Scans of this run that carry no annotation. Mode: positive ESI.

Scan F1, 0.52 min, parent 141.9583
95.0602	23
98.0064	11
98.0655	11
99.0264	17
112.0204	44
113.0285	100
113.0595	11
122.0700	12
123.0448	12
126.0344	37

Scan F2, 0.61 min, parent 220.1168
108.0674	53
123.0928	22
128.0505	19
134.0606	18
148.0599	100
174.0933	18
176.0704	17
185.0795	25
186.0892	52
218.0804	29

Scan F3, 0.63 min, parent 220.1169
108.0683	60
124.0753	42
146.0604	29
148.0620	100
173.0782	29
176.0881	51
185.0800	78
186.0890	94
218.0836	53
220.1165	63

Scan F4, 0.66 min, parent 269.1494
110.0716	31
129.1016	34
137.0456	91
152.0555	30
162.0552	33
166.0865	30
168.0614	41
169.0952	97
207.1113	29
269.1468	100

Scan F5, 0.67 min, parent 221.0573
107.0616	40
108.0682	79
109.0710	16
120.0807	15
134.0636	18
148.0598	50
169.0618	13
185.0802	100
186.0890	95
221.0590	44

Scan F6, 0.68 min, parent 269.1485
110.0713	31
123.0500	30
137.0438	58
138.0475	33
151.0877	36
159.0824	42
168.0637	37
169.0963	100
222.1122	29
269.1467	89

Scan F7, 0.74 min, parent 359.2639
110.0710	33
129.1018	100
130.0884	56
138.0884	41
162.0578	33
184.1076	34
189.0756	34
196.0977	37
234.0731	36
285.1413	41

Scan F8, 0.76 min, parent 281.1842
91.0573	30
100.1122	46
119.0508	59
120.0804	50
123.0441	61
136.0753	100
152.0562	46
190.0808	34
279.1368	33
281.1871	28

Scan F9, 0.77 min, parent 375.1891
120.0839	33
132.0742	21
139.0513	21
148.0596	18
150.0882	17
228.1044	19
229.1157	18
281.1131	23
373.1899	19
375.1879	100

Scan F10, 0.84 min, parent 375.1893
132.0995	15
152.0698	16
169.0569	14
183.1084	15
216.0962	14
217.1328	15
227.0902	16
271.1179	14
373.1587	17
375.1859	100

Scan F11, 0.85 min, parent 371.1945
130.0493	31
130.0877	44
146.0601	60
146.0902	52
147.0755	38
200.0994	30
209.1027	33
242.1061	39
369.1818	31
371.1896	100

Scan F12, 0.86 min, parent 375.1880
130.0523	16
130.0852	19
132.0731	18
132.0961	16
157.0600	18
168.0732	19
181.0605	16
199.0695	17
216.1028	16
375.1860	100

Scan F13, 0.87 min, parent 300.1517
107.0610	17
108.0674	39
185.0818	65
186.0892	100
194.0827	15
204.0320	19
219.0395	14
221.0587	92
222.0605	20
223.0556	18

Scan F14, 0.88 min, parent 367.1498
110.0695	100
136.0717	45
144.0820	50
156.0806	44
160.0746	43
170.0595	58
188.0711	94
207.1075	52
230.0826	62
282.0860	40

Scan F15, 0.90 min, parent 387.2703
129.1020	59
169.1359	33
197.1303	29
208.1044	37
211.1542	41
228.1807	35
274.1822	31
288.2017	39
385.1990	31
387.2717	100

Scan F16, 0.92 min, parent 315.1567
110.0665	35
141.0653	33
167.0833	44
185.0898	75
195.1099	38
196.1223	70
225.1215	91
286.1503	59
287.1572	35
315.1588	100

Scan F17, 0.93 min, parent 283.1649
110.0733	35
120.0812	34
123.0422	28
136.0726	26
146.0592	58
165.0554	83
178.0944	25
183.1127	72
188.0706	60
283.1655	100

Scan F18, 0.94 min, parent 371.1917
129.0991	18
136.0731	17
147.0764	19
152.0742	21
181.0963	22
197.0900	19
212.0985	21
242.0981	17
369.1638	31
371.1900	100

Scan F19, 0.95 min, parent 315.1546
166.0833	27
167.0812	35
185.0907	32
186.0916	27
195.1108	27
225.1242	42
253.1209	27
286.1515	75
313.1794	42
315.1541	100

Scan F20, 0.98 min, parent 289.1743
100.0724	16
101.0610	35
111.0596	18
122.0591	18
143.1161	30
182.0833	17
189.1211	31
244.0963	16
244.1288	17
289.1769	100

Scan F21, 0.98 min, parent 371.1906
110.0719	15
120.0820	17
136.0787	13
137.0532	16
167.1180	13
188.0661	14
192.1029	14
285.1448	16
316.1189	14
371.1913	100

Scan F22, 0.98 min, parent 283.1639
120.0844	28
121.0719	26
136.0751	53
144.0851	32
156.0743	33
165.0545	89
178.0878	26
183.1126	60
237.1262	27
283.1637	100

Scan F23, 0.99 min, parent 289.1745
101.0587	39
131.0784	25
132.0412	27
143.1193	44
161.0672	29
162.0552	29
178.0997	25
188.0712	26
189.1203	45
289.1750	100

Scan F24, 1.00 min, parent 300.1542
120.0810	40
129.1052	34
144.0991	34
185.0815	34
185.1633	43
186.0885	100
186.1177	33
194.0829	46
220.1035	42
221.0565	63

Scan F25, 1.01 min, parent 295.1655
120.0797	100
134.0598	25
136.0769	36
149.1060	33
160.0724	24
162.0789	29
165.1009	27
167.0842	21
276.1653	21
295.1640	37

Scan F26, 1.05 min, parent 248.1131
130.0656	29
158.0570	50
191.0901	33
202.0701	52
214.0699	39
215.0789	73
218.1024	30
230.1011	68
231.1141	29
248.1140	100

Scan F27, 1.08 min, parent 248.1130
130.0666	29
158.0604	31
189.1025	25
202.0735	37
214.0692	25
215.0788	100
216.0914	25
217.0948	50
230.1018	79
248.1120	92

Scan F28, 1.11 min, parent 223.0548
108.0680	52
109.0706	31
120.0811	53
126.0562	27
134.0586	28
161.1056	100
169.0583	29
185.0809	93
186.0865	69
187.0923	36

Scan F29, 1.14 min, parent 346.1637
167.0797	59
168.0804	42
184.0758	35
256.1137	54
284.1272	59
285.1371	100
286.1396	37
330.1398	32
344.1049	29
346.1616	98

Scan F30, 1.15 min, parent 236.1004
114.0512	20
118.0637	22
137.1074	37
149.0547	35
150.0646	41
157.0695	19
176.0434	19
192.0613	32
200.0771	28
218.0899	100

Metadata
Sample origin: Homo sapiens
Mass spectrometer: maXis
Study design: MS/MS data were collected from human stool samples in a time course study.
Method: maXis instrument, MS/MS
Material: stool
Data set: Human Stool Study from Human Stool
Tags: Human, Time Course, Stool
